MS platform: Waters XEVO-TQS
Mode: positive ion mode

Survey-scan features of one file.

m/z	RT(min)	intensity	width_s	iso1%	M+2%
685.699	9.30	9.1e7	19	-	-
685.443	9.30	9.1e7	17	-	-
685.955	9.30	9.0e7	18	-	-
685.507	9.30	8.9e7	18	-	-
685.891	9.30	8.8e7	18	-	-
686.147	9.30	6.6e7	23	-	-
686.275	9.30	5.6e7	16	-	-
683.203	9.30	5.2e7	19	-	-
686.339	9.30	5.0e7	18	-	-
686.787	9.30	4.4e7	18	-	-
686.467	9.30	4.3e7	21	-	-
686.595	9.30	4.3e7	19	-	-
686.531	9.30	4.1e7	22	-	-
686.915	9.30	4.0e7	19	-	-
686.979	9.30	3.9e7	17	-	-
687.043	9.30	3.9e7	17	-	-
687.299	9.30	2.6e7	16	-	-
687.427	9.30	2.3e7	16	-	-
687.875	9.30	2.0e7	13	-	-
687.619	9.30	2.0e7	14	-	-
687.939	9.30	1.8e7	12	-	-
688.067	9.30	1.6e7	12	-	-
757.961	9.31	1.3e8	24	-	-
757.769	9.31	1.3e8	28	-	-
757.705	9.31	1.3e8	30	-	-
757.641	9.31	1.3e8	28	-	-
757.513	9.31	1.3e8	25	-	-
757.897	9.31	1.3e8	25	-	-
757.833	9.31	1.3e8	26	-	-
687.811	9.31	2.1e7	13	-	-
611.709	9.31	1.7e7	15	-	-
758.025	9.33	1.3e8	24	-	-
757.385	9.33	1.3e8	21	-	-
758.473	9.33	1.3e8	21	-	-
758.153	9.33	1.3e8	21	-	-
758.281	9.33	1.3e8	21	-	-
758.345	9.33	1.3e8	21	-	-
758.089	9.33	1.3e8	23	-	-
757.449	9.33	1.3e8	24	-	-
758.537	9.35	1.3e8	21	-	-
758.601	9.35	1.3e8	20	-	-
758.921	9.35	1.3e8	21	-	-
758.665	9.35	1.3e8	21	-	-
758.729	9.35	1.3e8	21	-	-
758.793	9.35	1.3e8	20	-	-
758.217	9.35	1.3e8	21	-	-
758.409	9.35	1.3e8	21	-	-
758.857	9.35	1.3e8	20	-	-
759.625	9.35	1.3e8	19	-	-
759.689	9.35	1.3e8	19	-	-
759.753	9.35	1.3e8	18	-	-
759.817	9.35	1.3e8	18	-	-
759.049	9.35	1.3e8	18	-	-
759.369	9.35	1.3e8	19	-	-
757.321	9.37	1.3e8	20	-	-
758.985	9.37	1.3e8	20	-	-
759.881	9.37	1.3e8	18	-	-
759.945	9.37	1.3e8	18	-	-
759.113	9.37	1.3e8	18	-	-
759.241	9.37	1.3e8	19	-	-
759.305	9.37	1.3e8	18	-	-
759.561	9.37	1.3e8	20	-	-
760.073	9.37	1.3e8	17	-	-
760.201	9.37	1.2e8	15	-	-
760.393	9.37	9.4e7	15	-	-
760.457	9.37	9.1e7	15	-	-
760.521	9.37	9.1e7	15	-	-
760.841	9.37	9.0e7	16	-	-
760.649	9.37	8.7e7	15	-	-
761.033	9.37	7.0e7	15	-	-
761.161	9.37	6.3e7	15	-	-
761.289	9.37	5.2e7	16	-	-
761.737	9.37	4.6e7	15	-	-
761.481	9.37	4.5e7	15	-	-
761.609	9.37	4.4e7	17	-	-
761.993	9.37	3.8e7	15	-	-
798.604	9.37	3.7e7	16	-	-
762.121	9.37	3.2e7	15	-	-
799.692	9.37	2.7e7	16	-	-
762.249	9.37	2.5e7	14	-	-
757.065	9.37	2.3e7	15	-	-
800.140	9.37	2.1e7	12	-	-
762.377	9.37	2.1e7	8	-	-
762.697	9.37	1.8e7	8	-	-
762.441	9.37	1.8e7	13	-	-
762.569	9.37	1.8e7	12	-	-
762.761	9.37	1.7e7	8	-	-
759.177	9.38	1.3e8	18	-	-
759.433	9.38	1.3e8	18	-	-
759.497	9.38	1.3e8	19	-	-
760.009	9.38	1.3e8	17	-	-
757.257	9.38	1.3e8	17	-	-
760.137	9.38	1.3e8	15	-	-
760.265	9.38	1.1e8	15	-	-
760.329	9.38	1.1e8	15	-	-
757.193	9.38	1.1e8	14	-	-
760.777	9.38	9.4e7	15	-	-
760.713	9.38	9.2e7	15	-	-
760.585	9.38	9.0e7	15	-	-
760.969	9.38	8.4e7	15	-	-
760.905	9.38	7.9e7	16	-	-
761.097	9.38	7.1e7	15	-	-
761.225	9.38	6.2e7	15	-	-
757.129	9.38	6.1e7	13	-	-
761.353	9.38	5.3e7	15	-	-
761.417	9.38	4.9e7	14	-	-
761.545	9.38	4.6e7	15	-	-
761.673	9.38	4.6e7	15	-	-
761.801	9.38	4.4e7	16	-	-
761.865	9.38	4.2e7	15	-	-
761.929	9.38	4.2e7	16	-	-
798.860	9.38	3.9e7	15	-	-
798.796	9.38	3.8e7	16	-	-
798.540	9.38	3.7e7	15	-	-
762.057	9.38	3.6e7	15	-	-
798.732	9.38	3.6e7	16	-	-
798.668	9.38	3.5e7	16	-	-
798.476	9.38	3.5e7	15	-	-
798.988	9.38	3.4e7	16	-	-
798.412	9.38	3.3e7	16	-	-
799.756	9.38	3.3e7	14	-	-
762.185	9.38	3.1e7	15	-	-
799.308	9.38	3.0e7	17	-	-
799.052	9.38	3.0e7	14	-	-
799.116	9.38	3.0e7	17	-	-
798.348	9.38	3.0e7	16	-	-
799.564	9.38	3.0e7	16	-	-
799.180	9.38	2.8e7	17	-	-
799.500	9.38	2.8e7	16	-	-
799.436	9.38	2.8e7	15	-	-
799.628	9.38	2.8e7	16	-	-
799.372	9.38	2.7e7	16	-	-
799.244	9.38	2.7e7	16	-	-
762.313	9.38	2.6e7	14	-	-
799.884	9.38	2.6e7	16	-	-
800.780	9.38	2.5e7	11	-	-
798.284	9.38	2.5e7	18	-	-
800.652	9.38	2.5e7	12	-	-
800.396	9.38	2.4e7	12	-	-
800.844	9.38	2.4e7	13	-	-
799.948	9.38	2.4e7	13	-	-
800.012	9.38	2.4e7	13	-	-
800.332	9.38	2.3e7	12	-	-
800.524	9.38	2.3e7	16	-	-
800.268	9.38	2.3e7	14	-	-
800.716	9.38	2.2e7	12	-	-
800.972	9.38	2.1e7	11	-	-
800.588	9.38	2.1e7	11	-	-
798.220	9.38	2.0e7	19	-	-
801.036	9.38	2.0e7	12	-	-
800.908	9.38	2.0e7	12	-	-
762.505	9.38	1.9e7	10	-	-
516.533	9.38	1.9e7	13	-	-
801.100	9.38	1.7e7	10	-	-
762.953	9.38	1.6e7	7	-	-
798.924	9.40	3.7e7	15	-	-
799.820	9.40	2.8e7	15	-	-
800.204	9.40	2.4e7	15	-	-
800.076	9.40	2.4e7	14	-	-
800.460	9.40	2.2e7	11	-	-
762.825	9.40	1.7e7	10	-	-
801.164	9.40	1.7e7	8	-	-
762.889	9.40	1.7e7	8	-	-
762.633	9.42	1.7e7	8	-	-
516.469	9.44	2.0e7	19	-	-
836.111	9.47	2.0e7	11	-	-
836.239	9.47	1.9e7	7	-	-
831.631	9.49	1.3e8	17	-	-
832.015	9.49	1.3e8	16	-	-
833.359	9.49	1.0e8	16	-	-
834.383	9.49	6.4e7	15	-	-
835.151	9.49	4.1e7	15	-	-
835.535	9.49	2.9e7	16	-	-
835.599	9.49	2.8e7	16	-	-
835.663	9.49	2.6e7	15	-	-
835.983	9.49	2.4e7	13	-	-
836.047	9.49	2.1e7	12	-	-
831.695	9.51	1.3e8	17	-	-
831.887	9.51	1.3e8	17	-	-
831.567	9.51	1.3e8	16	-	-
831.759	9.51	1.3e8	17	-	-
831.823	9.51	1.3e8	17	-	-
831.951	9.51	1.3e8	17	-	-
831.503	9.51	1.3e8	16	-	-
832.143	9.51	1.3e8	15	-	-
831.439	9.51	1.2e8	16	-	-
832.847	9.51	1.2e8	15	-	-
832.463	9.51	1.2e8	15	-	-
832.079	9.51	1.2e8	16	-	-
832.719	9.51	1.2e8	16	-	-
832.783	9.51	1.2e8	16	-	-
832.399	9.51	1.2e8	15	-	-
831.375	9.51	1.2e8	16	-	-
832.527	9.51	1.2e8	15	-	-
832.207	9.51	1.2e8	16	-	-
832.335	9.51	1.2e8	16	-	-
832.591	9.51	1.2e8	16	-	-
832.271	9.51	1.2e8	16	-	-
832.911	9.51	1.2e8	16	-	-
832.655	9.51	1.1e8	17	-	-
